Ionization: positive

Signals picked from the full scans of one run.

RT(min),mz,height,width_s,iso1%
13.89,158.967,2.8e1,7,-
13.89,337.280,6.3e1,8,-
13.91,141.963,4.0e1,4,-
13.91,145.958,3.2e1,23,-
13.91,311.262,3.0e1,8,-
13.92,417.240,6.6e1,5,-
13.93,113.014,2.9e1,7,-
13.94,115.964,3.0e1,7,-
13.94,223.988,2.6e1,9,-
13.95,243.886,3.9e1,11,-
13.95,117.960,1.9e1,11,-
13.96,115.965,2.8e1,19,-
13.97,184.988,7.3e1,33,-
13.98,141.959,3.8e1,7,-
13.98,284.914,1.9e1,4,-
13.98,615.412,1.7e1,3,-
13.99,457.232,3.5e1,3,-
13.99,600.418,1.8e1,6,-
13.99,100.010,1.7e1,3,-
14.00,182.970,4.3e1,4,-
14.00,352.320,2.7e1,3,-
14.00,615.401,2.1e1,3,-
14.02,186.980,4.1e1,12,-
14.02,100.010,1.7e1,3,-
14.03,241.887,2.9e1,8,-
14.04,143.961,6.3e1,10,-
14.05,158.965,2.0e1,7,-
14.06,355.282,3.9e1,5,-
14.07,311.261,2.0e1,4,-
14.07,245.229,1.8e1,4,-
14.08,182.969,4.3e1,6,-
14.08,243.887,3.6e1,32,-
14.08,355.290,2.9e1,6,-
14.09,141.986,3.7e1,8,-
14.09,165.992,2.2e1,5,-
14.13,243.211,3.0e1,5,-
14.13,433.074,2.5e1,4,-
14.13,109.101,2.3e1,4,-
14.14,281.243,4.7e1,4,-
14.14,339.151,3.9e1,4,-
14.14,600.421,2.9e1,3,-
14.14,235.170,2.8e1,3,-
14.14,309.099,2.7e1,4,-
14.14,374.161,2.3e1,2,-
14.14,635.370,2.0e1,4,-
14.15,332.152,6.0e1,5,-
14.15,225.048,2.6e1,5,-
14.15,435.075,2.6e1,5,-
14.15,637.357,1.7e1,4,-
14.17,113.015,3.8e1,12,-
14.17,113.966,2.8e1,6,-
14.20,115.968,2.3e1,9,-
14.20,284.919,2.3e1,4,-
14.20,245.884,1.7e1,3,-
14.21,335.258,3.1e1,7,-
14.22,497.313,8.4e1,4,42
14.22,384.192,7.2e1,8,-
14.22,813.395,2.5e1,4,-
14.22,154.971,2.0e1,9,-
14.22,271.190,1.9e1,3,-
14.22,182.968,5.0e1,12,-
14.22,385.191,3.5e1,7,-
14.22,383.201,2.1e1,7,-
14.24,100.010,2.0e1,6,-
14.25,186.979,4.1e1,9,-
14.26,352.322,3.0e1,4,-
14.26,241.885,2.5e1,7,-
14.27,243.883,3.7e1,4,-
14.27,141.959,3.7e1,3,-
14.27,384.695,2.7e1,6,-
14.27,549.423,8.2e1,3,-
14.27,140.997,4.0e1,10,-
14.27,728.489,2.7e1,5,-
14.27,245.226,2.4e1,3,-
14.27,165.989,2.2e1,10,-
14.27,815.392,1.8e1,5,-
14.27,385.694,1.7e1,3,-
14.28,263.241,7.9e1,5,-
14.28,223.993,3.6e1,18,-
14.28,457.234,2.2e1,6,-
14.29,615.404,7.6e1,3,-
14.29,672.434,5.5e1,3,-
14.29,574.408,3.8e1,3,-
14.29,598.405,2.9e1,3,-
14.29,142.989,2.6e1,3,-
14.29,167.108,2.2e1,4,-
14.29,632.410,2.0e1,4,-
14.30,615.413,7.7e1,6,-
14.30,337.273,5.8e1,9,-
14.30,581.407,4.3e1,4,-
14.30,355.283,3.3e1,3,-
14.30,649.412,2.1e1,6,-
14.30,100.013,1.7e1,21,-
14.30,313.907,1.6e1,5,-
14.31,541.183,3.8e1,5,-
14.31,383.258,3.3e1,5,-
14.33,527.226,1.8e1,5,-
14.33,223.988,2.7e1,7,-
14.33,284.911,2.5e1,9,-
14.33,269.098,2.3e1,4,-
14.33,115.965,2.3e1,6,-
14.34,137.963,1.7e1,4,-
14.35,639.136,2.8e1,6,-
14.35,443.341,2.3e1,6,-
14.35,291.612,1.7e1,5,-
14.38,111.520,5.5e1,67,-
14.38,1019.469,2.0e1,4,-
14.38,680.125,1.5e1,3,-
14.39,186.983,3.6e1,5,-
14.39,613.227,2.7e1,7,-
14.39,271.600,2.4e1,4,-
14.40,142.994,2.1e1,7,-
14.40,158.961,1.8e1,9,-
14.41,302.979,3.4e1,8,-
14.41,639.128,3.1e1,4,-
14.41,685.119,2.1e1,12,-
14.42,613.217,2.7e1,11,-
14.43,165.993,2.0e1,9,-
14.44,182.966,4.0e1,7,-
14.44,619.100,1.7e1,8,-
14.44,542.186,3.4e1,4,-
14.44,241.891,2.7e1,11,-
14.44,115.965,2.4e1,20,-
14.45,538.194,5.3e1,17,-
14.45,270.599,4.7e1,9,-
14.45,1024.450,1.6e1,4,-
14.46,578.198,5.1e1,20,-
14.46,536.187,4.8e1,9,-
14.46,369.183,2.6e1,4,-
14.47,367.190,5.2e1,4,-
14.48,300.977,2.3e1,9,-
14.48,1018.462,1.7e1,7,-
14.49,290.611,6.9e1,21,28
14.49,967.544,3.4e1,5,-
14.49,947.535,3.3e1,3,-
14.49,484.278,2.5e1,8,-
14.50,1022.472,3.8e1,14,-
14.50,527.235,3.6e1,6,-
14.50,1024.469,2.8e1,5,65
14.50,619.117,2.0e1,9,-
14.50,780.325,1.8e1,11,-
14.50,269.599,1.7e1,6,-
14.51,502.222,4.8e1,18,-
14.51,186.983,3.6e1,8,-
14.51,510.226,2.8e1,5,-
14.51,142.991,2.1e1,11,-
14.51,1009.489,2.0e1,8,-
14.51,501.224,1.9e1,10,-
14.51,537.693,1.8e1,3,-
14.51,1043.439,1.7e1,9,65
14.52,987.523,8.4e1,15,52
14.52,687.117,2.8e1,4,-
14.52,763.454,2.4e1,4,-
14.52,711.204,1.6e1,5,-
14.53,512.228,4.2e1,5,34
14.53,1019.472,3.9e1,9,-
14.54,1021.455,6.9e1,3,-
14.54,639.130,3.8e1,5,-
14.54,1019.457,3.7e1,12,81
14.54,503.220,3.3e1,9,-
14.54,948.535,2.2e1,11,-
14.55,312.262,6.5e1,17,-
14.55,511.227,5.9e1,13,55
14.55,1023.450,4.3e1,7,-
14.55,143.965,3.9e1,4,-
14.55,988.521,3.6e1,10,-
14.55,291.608,3.4e1,10,38
14.55,483.268,8.6e1,5,-
14.55,141.985,4.1e1,6,-
14.55,580.227,2.2e1,6,-
14.55,510.233,1.8e1,5,-
14.56,300.982,2.6e1,5,-
14.56,272.098,2.2e1,3,-
14.56,618.600,1.8e1,4,-
14.57,449.260,6.1e1,16,-
14.57,269.096,5.1e1,20,22
14.57,538.188,4.4e1,8,-
14.57,639.122,4.3e1,7,-
14.57,989.527,3.3e1,13,-
14.57,113.965,2.7e1,17,-
14.57,579.185,1.9e1,2,-
14.58,302.975,4.9e1,4,-
14.58,512.235,3.9e1,3,-
14.58,947.522,3.4e1,4,-
14.58,540.689,2.3e1,8,-
14.58,567.145,1.9e1,11,-
14.59,1021.467,6.0e1,7,-
14.59,270.602,4.7e1,6,-
14.59,1023.471,4.6e1,22,-
14.59,291.613,3.1e1,13,-
14.59,271.595,3.0e1,9,-
14.59,968.559,2.3e1,9,-
14.59,607.178,2.2e1,13,-
14.59,484.274,2.1e1,5,-
14.59,538.523,1.8e1,4,-
14.59,682.145,1.6e1,8,-
14.60,182.968,4.4e1,5,-
14.60,524.514,1.5e1,3,-
14.60,513.227,2.3e1,3,-
14.60,640.136,1.8e1,4,-
